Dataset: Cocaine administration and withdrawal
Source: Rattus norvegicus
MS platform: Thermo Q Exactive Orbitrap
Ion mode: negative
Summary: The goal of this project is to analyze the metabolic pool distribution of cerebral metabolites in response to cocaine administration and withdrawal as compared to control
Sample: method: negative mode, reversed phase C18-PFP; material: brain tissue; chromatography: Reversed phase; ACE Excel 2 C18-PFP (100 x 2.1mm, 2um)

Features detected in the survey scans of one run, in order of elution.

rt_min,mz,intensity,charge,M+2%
5.86,996.8,7.2e3,-,-
5.86,545.3,6.4e3,-,-
5.86,801.1,6.0e3,-,-
5.86,770.5,5.5e3,-,-
5.86,250.4,5.0e3,-,-
5.87,845.7,3.0e4,-,-
5.87,621.7,2.6e4,-,-
5.87,913.4,1.4e4,-,-
5.87,944.5,1.0e4,-,-
5.87,992.3,9.8e3,-,-
5.87,757.7,9.6e3,-,-
5.87,934.1,9.2e3,-,-
5.87,543.9,9.0e3,-,-
5.87,751.5,8.1e3,-,-
5.87,794.5,7.4e3,-,-
5.88,857.9,4.2e4,-,-
5.88,900.2,3.6e4,-,-
5.88,915.3,3.1e4,-,-
5.88,643.2,2.2e4,-,-
5.88,958.9,2.1e4,1,-
5.88,460.5,1.9e4,-,-
5.88,940.0,1.6e4,-,-
5.88,864.8,1.6e4,-,-
5.88,908.1,1.5e4,1,-
5.88,684.3,1.1e4,-,-
5.88,689.2,1.1e4,-,-
5.88,953.5,1.0e4,-,-
5.88,657.2,1.0e4,-,-
5.88,922.1,9.2e3,-,-
5.88,679.4,9.1e3,-,-
5.88,201.2,8.7e3,-,-
5.88,999.0,7.8e3,-,-
5.88,863.3,4.0e4,1,-
5.88,955.8,1.8e4,-,-
5.88,881.0,1.7e4,-,-
5.88,392.5,1.7e4,-,-
5.88,593.6,1.3e4,-,-
5.88,984.4,1.3e4,-,-
5.88,866.5,1.3e4,-,-
5.88,791.6,1.2e4,-,-
5.88,748.3,1.1e4,-,-
5.88,713.8,9.7e3,-,-
5.88,704.1,9.1e3,1,-
5.88,714.7,8.5e3,-,-
5.88,625.4,8.4e3,-,-
5.88,963.4,7.1e3,-,-
5.88,699.4,7.0e3,-,-
5.88,764.2,5.8e3,-,-
5.89,878.4,3.3e4,-,-
5.89,956.3,2.8e4,-,-
5.89,883.1,2.3e4,-,-
5.89,619.7,2.3e4,-,-
5.89,638.8,2.2e4,-,-
5.89,812.6,1.7e4,-,-
5.89,492.4,1.5e4,-,-
5.89,943.9,1.3e4,-,-
5.89,980.7,1.3e4,-,-
5.89,452.5,1.2e4,-,-
5.89,828.8,1.1e4,-,-
5.89,680.2,8.6e3,-,-
5.89,928.6,8.4e3,-,-
5.89,343.4,8.2e3,-,-
5.89,921.3,7.7e3,-,-
5.89,907.0,7.0e3,-,-
5.89,991.1,7.0e3,-,-
5.89,807.1,6.6e3,-,-
5.90,916.1,3.5e4,-,-
5.90,400.4,3.3e4,-,-
5.90,978.4,2.0e4,-,-
5.90,911.2,1.5e4,-,-
5.90,729.6,1.1e4,-,-
5.90,981.2,1.0e4,-,-
5.90,711.5,7.2e3,-,-
5.90,948.0,5.3e3,-,-
5.90,606.1,2.7e4,-,-
5.90,634.6,1.5e4,-,-
5.90,935.2,1.3e4,1,-
5.90,667.6,1.2e4,-,-
5.90,642.2,1.1e4,-,-
5.90,793.6,9.5e3,-,-
5.90,658.6,9.2e3,-,-
5.90,594.5,8.9e3,-,-
5.90,689.9,8.6e3,-,-
5.90,681.6,7.3e3,-,-
5.90,553.5,6.5e3,-,-
5.90,197.1,6.4e3,-,-
5.90,819.7,5.9e3,-,-
5.91,858.4,3.8e4,-,-
5.91,846.4,3.6e4,-,-
5.91,660.7,3.2e4,-,-
5.91,604.5,1.9e4,-,-
5.91,322.3,1.8e4,-,-
5.91,924.3,1.6e4,1,-
5.91,807.6,1.6e4,-,-
5.91,933.6,1.6e4,-,-
5.91,961.1,1.5e4,-,-
5.91,867.0,1.3e4,-,-
5.91,756.7,1.2e4,-,-
5.91,856.9,1.1e4,-,-
5.91,390.2,1.1e4,-,-
5.91,463.5,8.9e3,-,-
5.91,525.4,8.4e3,-,-
5.91,381.6,7.0e3,-,-
5.91,365.4,6.9e3,-,-
5.91,469.2,5.0e3,-,-
5.92,368.4,3.1e4,-,-
5.92,845.6,2.5e4,-,-
5.92,299.3,2.0e4,-,-
5.92,566.4,1.8e4,1,-
5.92,917.2,1.7e4,1,-
5.92,462.4,1.4e4,-,-
5.92,923.8,1.4e4,-,-
5.92,666.6,1.3e4,-,-
5.92,784.7,9.5e3,-,-
5.92,971.7,8.4e3,-,-
5.92,520.4,8.3e3,-,-
5.92,353.4,8.2e3,-,-
5.92,267.4,8.0e3,-,-
5.93,664.1,4.1e4,-,-
5.93,870.4,3.5e4,-,-
5.93,792.8,1.4e4,-,-
5.93,730.5,1.2e4,-,-
5.93,394.1,1.1e4,-,-
5.93,423.6,1.0e4,-,-
5.93,818.9,8.8e3,-,-
5.93,817.8,8.1e3,-,-
5.93,287.4,7.3e3,-,-
5.93,746.7,7.3e3,-,-
5.93,467.4,6.3e3,-,-
5.93,699.5,5.9e3,-,-
5.93,129.0,2.1e4,-,-
5.93,622.8,1.6e4,-,-
5.93,881.3,1.6e4,-,-
5.93,668.9,1.2e4,-,-
5.93,829.6,8.8e3,-,-
5.93,679.6,8.2e3,-,-
5.93,505.5,7.6e3,-,-
5.93,493.8,7.6e3,-,-
5.93,578.9,6.8e3,-,-
5.93,383.3,6.7e3,-,-
5.93,749.8,5.4e3,-,-
5.93,748.9,5.1e3,-,-
5.94,639.8,3.4e4,-,-
5.94,900.3,3.3e4,-,-
5.94,822.1,2.0e4,-,-
5.94,924.8,1.8e4,-,-
5.94,970.3,1.4e4,-,-
5.94,691.5,1.2e4,-,-
5.94,954.0,1.1e4,-,-
5.94,733.4,7.2e3,-,-
5.94,509.5,6.3e3,-,-
5.94,340.4,6.0e3,-,-
5.95,662.8,4.4e4,-,-
5.95,341.2,4.2e4,1,-
5.95,401.4,3.1e4,-,-
5.95,849.4,3.0e4,-,-
5.95,241.3,2.7e4,1,-
5.95,499.9,2.1e4,-,-
5.95,640.4,2.0e4,1,-
5.95,357.5,1.3e4,-,-
5.95,929.6,1.3e4,1,-
5.95,851.3,1.0e4,-,-
5.95,428.9,1.0e4,-,-
5.95,988.8,1.0e4,-,-
5.95,529.9,9.9e3,-,-
5.95,382.4,7.9e3,-,-
5.95,492.9,6.2e3,-,-
5.95,684.9,5.8e3,-,-
5.95,726.8,2.8e4,-,-
5.95,661.8,2.5e4,-,-
5.95,577.9,1.8e4,-,-
5.95,507.6,1.8e4,-,-
5.95,899.3,1.8e4,-,-
5.95,530.4,1.6e4,1,-
5.95,783.7,1.4e4,-,-
5.95,906.7,1.4e4,-,-
5.95,742.7,1.3e4,-,-
5.95,938.3,1.3e4,-,-
5.95,485.9,1.2e4,-,-
5.95,951.4,1.2e4,-,-
5.95,431.3,1.1e4,-,-
5.95,328.4,1.1e4,-,-
5.95,323.3,1.1e4,-,-
5.95,940.1,1.0e4,-,-
5.95,705.4,9.0e3,-,-
5.95,487.3,6.8e3,-,-
5.95,564.6,6.2e3,-,-
5.96,966.7,3.4e4,-,-
5.96,855.5,2.3e4,-,-
5.96,955.7,1.9e4,-,-
5.96,976.2,1.9e4,-,-
5.96,930.2,1.7e4,1,-
5.96,910.8,1.5e4,-,-
5.96,912.3,1.5e4,-,-
5.96,473.5,1.4e4,-,-
5.96,868.4,1.3e4,-,-
5.96,853.5,9.7e3,-,-
5.96,797.7,9.2e3,-,-
5.96,308.5,9.0e3,-,-
5.96,605.5,8.7e3,-,-
5.96,974.4,7.2e3,-,-
5.96,732.5,6.7e3,-,-
5.96,702.9,6.2e3,-,-
5.97,673.8,1.4e4,-,-
5.97,837.0,1.3e4,-,-
5.97,868.1,1.1e4,-,-
5.97,941.0,1.0e4,-,-
5.97,990.2,1.0e4,-,-
5.97,839.7,9.6e3,-,-
5.97,775.7,8.6e3,-,-
5.97,969.1,8.6e3,-,-
5.97,693.1,8.3e3,-,-
5.97,650.9,8.2e3,-,-
5.97,329.9,7.7e3,-,-
5.97,186.1,5.3e3,-,-
5.97,857.6,3.3e4,-,-
5.97,980.4,2.0e4,1,-
5.97,933.7,1.5e4,-,-
5.97,903.6,1.5e4,-,-
5.97,674.8,1.4e4,-,-
5.97,943.6,1.0e4,-,-
5.97,135.0,1.0e4,-,-
5.97,814.5,8.8e3,-,-
5.97,815.6,8.1e3,-,-
5.97,169.1,7.3e3,-,-
5.98,709.1,2.8e4,1,-
5.98,977.0,2.4e4,-,-
5.98,89.1,1.7e4,-,-
5.98,637.0,1.7e4,-,-
5.98,878.3,1.7e4,-,-
5.98,991.5,1.6e4,-,-
5.98,843.2,1.5e4,-,-
5.98,95.0,1.4e4,-,-
5.98,984.4,1.0e4,-,-
5.98,714.8,9.9e3,1,-
5.98,411.4,9.4e3,-,-
5.98,251.1,8.2e3,-,-
5.98,239.2,7.6e3,-,-
5.98,549.6,7.6e3,-,-
5.98,682.0,5.6e3,-,-
5.98,747.6,5.5e3,-,-
5.99,833.6,4.3e4,1,-
5.99,884.2,3.9e4,-,-
5.99,835.6,3.9e4,-,-
5.99,718.6,2.9e4,1,-
5.99,273.3,2.8e4,-,-
5.99,638.5,2.2e4,-,-
5.99,436.9,2.1e4,1,-
5.99,913.1,1.9e4,-,-
5.99,943.1,1.9e4,-,-
5.99,954.5,1.8e4,-,-
5.99,389.2,1.7e4,-,-
5.99,691.0,1.6e4,-,-
5.99,685.8,1.5e4,-,-
5.99,476.4,1.5e4,-,-
5.99,689.6,1.4e4,-,-
5.99,716.5,1.2e4,-,-
5.99,907.8,1.2e4,-,-
5.99,297.3,1.2e4,-,-
5.99,453.4,1.1e4,-,-
5.99,837.8,1.1e4,-,-
5.99,189.2,9.6e3,-,-
5.99,296.2,8.0e3,-,-
5.99,229.1,7.0e3,-,-
5.99,478.5,6.7e3,-,-
5.99,979.2,4.4e4,-,-
5.99,405.2,4.2e4,-,-
5.99,91.0,4.1e4,-,-
5.99,407.3,3.5e4,-,-
5.99,406.4,2.7e4,-,-
5.99,731.5,2.2e4,-,-
5.99,724.4,2.1e4,-,-
5.99,904.6,2.1e4,-,-
5.99,455.0,1.8e4,-,-
5.99,869.4,1.7e4,-,-
5.99,911.8,1.6e4,-,-
5.99,910.3,1.6e4,-,-
5.99,730.0,1.5e4,-,-
5.99,474.6,1.2e4,-,-
5.99,819.4,8.6e3,-,-
5.99,628.8,7.3e3,-,-
5.99,524.3,7.1e3,-,-
5.99,165.1,6.9e3,-,-
5.99,816.5,6.8e3,-,-
5.99,203.2,6.6e3,-,-
5.99,233.2,6.5e3,-,-
5.99,425.2,5.4e3,-,-
6.00,890.2,4.1e4,-,-
6.00,418.5,3.1e4,-,-
6.00,896.2,2.7e4,-,-
6.00,115.0,2.2e4,-,-
6.00,335.3,2.0e4,-,-
6.00,865.7,1.6e4,-,-
6.00,261.2,1.5e4,-,-
6.00,773.4,1.5e4,-,-
6.00,656.9,1.4e4,-,-
6.00,757.7,1.4e4,-,-
6.00,774.7,1.3e4,-,-
6.00,413.0,1.3e4,-,-
6.00,998.8,1.1e4,-,-
6.00,637.7,1.1e4,-,-
6.00,763.3,9.7e3,-,-
6.00,349.3,9.4e3,-,-
6.00,694.4,9.0e3,-,-
6.00,682.8,8.2e3,-,-
6.00,642.7,7.8e3,-,-
6.00,438.5,7.7e3,-,-
6.00,249.2,7.7e3,-,-
6.00,703.5,7.4e3,-,-
6.00,553.9,7.4e3,-,-
6.00,995.2,7.2e3,-,-
6.00,219.3,6.8e3,-,-
6.01,633.7,1.5e4,-,-
6.01,942.5,1.4e4,-,-
6.01,461.6,1.0e4,-,-
6.01,563.8,9.1e3,-,-
6.01,221.2,5.8e3,-,-
6.01,687.7,2.0e4,-,-
6.01,898.2,1.8e4,-,-
6.01,452.4,1.6e4,-,-
6.01,880.8,1.5e4,-,-
6.01,668.6,1.3e4,1,-
6.01,686.7,1.1e4,-,-
6.01,702.8,8.2e3,-,-
6.01,211.1,5.8e3,-,-
6.02,363.4,3.3e4,-,-
6.02,630.7,2.3e4,-,-
6.02,364.4,2.3e4,-,-
6.02,557.8,2.1e4,-,-
6.02,631.8,1.9e4,-,-
6.02,852.4,1.8e4,1,-
6.02,414.8,1.4e4,-,-
6.02,791.7,1.4e4,-,-
6.02,451.4,1.3e4,-,-
6.02,714.0,1.2e4,-,-
6.02,679.8,1.1e4,-,-
6.02,953.0,1.1e4,-,-
6.02,205.2,1.1e4,-,-
6.02,974.8,7.6e3,-,-
6.02,479.4,5.7e3,-,-
6.02,575.6,5.6e3,-,-
6.03,700.5,2.5e4,-,-
6.03,710.4,2.2e4,-,-
6.03,367.4,1.7e4,-,-
6.03,937.7,1.5e4,-,-
6.03,565.2,1.2e4,-,-
6.03,707.4,1.2e4,-,-
6.03,671.8,1.0e4,-,-
6.03,522.7,8.9e3,-,-
6.03,641.5,8.5e3,-,-
6.03,751.0,7.8e3,-,-
6.03,387.2,5.6e3,-,-
6.03,383.4,5.5e3,-,-
6.03,518.6,3.5e4,-,-
6.03,903.2,3.4e4,1,-
6.03,707.0,2.9e4,1,-
6.03,899.4,2.2e4,-,-
6.03,941.4,2.1e4,-,-
6.03,634.6,2.1e4,1,-
6.03,878.3,1.9e4,-,-
6.03,688.8,1.7e4,-,-
6.03,693.8,1.4e4,-,-
6.03,672.7,1.4e4,-,-
6.03,990.6,1.4e4,1,-
6.03,685.1,1.4e4,-,-
6.03,938.4,1.3e4,-,-
6.03,523.4,1.3e4,-,-
6.03,806.4,1.1e4,-,-
6.03,537.6,9.5e3,-,-
6.03,569.2,9.1e3,-,-
6.03,733.6,8.9e3,-,-
6.03,428.8,8.7e3,-,-
6.03,988.8,8.3e3,-,-
6.03,628.5,7.9e3,-,-
6.03,498.5,7.1e3,-,-
6.03,390.5,6.4e3,-,-
6.03,170.1,5.8e3,-,-
6.03,472.3,5.1e3,-,-
6.04,351.4,3.6e4,-,-
6.04,789.6,2.6e4,-,-
6.04,958.9,2.3e4,-,-
6.04,915.6,2.1e4,-,-
6.04,692.4,1.8e4,-,-
6.04,955.3,1.8e4,-,-
6.04,972.7,1.6e4,-,-
6.04,508.5,1.5e4,-,-
6.04,913.3,1.5e4,-,-
6.04,814.9,1.3e4,-,-
6.04,225.2,1.2e4,-,-
6.04,477.5,1.1e4,-,-
6.04,591.8,1.1e4,-,-
6.04,985.2,1.1e4,-,-
6.04,828.5,1.0e4,1,-
6.04,820.5,9.2e3,-,-
6.04,800.7,8.5e3,-,-
6.04,838.5,7.9e3,-,-
6.04,798.5,7.2e3,-,-
6.04,948.0,7.0e3,-,-
6.04,295.3,6.2e3,-,-
6.04,361.4,5.7e3,-,-
